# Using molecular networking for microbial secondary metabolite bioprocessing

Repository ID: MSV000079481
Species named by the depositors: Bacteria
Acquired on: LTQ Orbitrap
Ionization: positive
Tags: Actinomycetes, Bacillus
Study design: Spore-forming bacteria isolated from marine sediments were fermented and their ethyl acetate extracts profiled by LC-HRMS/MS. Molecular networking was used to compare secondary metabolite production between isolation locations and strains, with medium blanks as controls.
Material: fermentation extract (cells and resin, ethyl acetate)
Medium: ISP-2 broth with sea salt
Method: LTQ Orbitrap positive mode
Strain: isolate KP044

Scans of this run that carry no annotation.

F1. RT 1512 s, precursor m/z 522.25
237.087/39%
238.090/5%
265.081/100%
266.085/15%

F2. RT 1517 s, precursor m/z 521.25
237.087/40%
238.090/6%
265.082/100%
266.085/16%

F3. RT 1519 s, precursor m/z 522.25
237.087/36%
238.091/5%
265.082/100%
266.085/13%

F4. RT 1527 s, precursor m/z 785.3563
609.251/10%
611.267/4%
683.288/10%
697.303/100%
698.306/34%
711.318/16%
712.321/5%
725.334/6%

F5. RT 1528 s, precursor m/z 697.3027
413.177/5%
451.156/5%
523.214/6%
539.209/5%
609.251/100%
610.254/28%
611.267/40%
612.270/10%
623.267/4%

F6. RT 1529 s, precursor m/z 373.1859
127.039/4%
197.081/6%
271.117/10%
273.818/12%
285.133/100%

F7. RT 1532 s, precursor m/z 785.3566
609.251/10%
611.268/5%
683.288/12%
697.303/100%
698.307/34%
711.319/16%
712.322/5%
725.334/5%

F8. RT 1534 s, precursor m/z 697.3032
273.818/11%
413.178/5%
451.157/5%
523.214/7%
539.209/6%
595.235/7%
597.252/8%
609.251/100%
610.255/25%
611.267/40%
612.271/11%
623.266/12%

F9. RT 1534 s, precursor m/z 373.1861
127.039/11%
197.081/5%
271.118/31%
273.818/20%
285.133/100%

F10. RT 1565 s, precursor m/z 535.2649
237.086/38%
238.090/5%
265.081/100%
266.085/13%

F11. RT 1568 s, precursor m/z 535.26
237.087/43%
238.090/6%
265.081/100%
266.085/16%

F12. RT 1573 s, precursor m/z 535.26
237.087/42%
238.090/6%
265.082/100%
266.085/16%
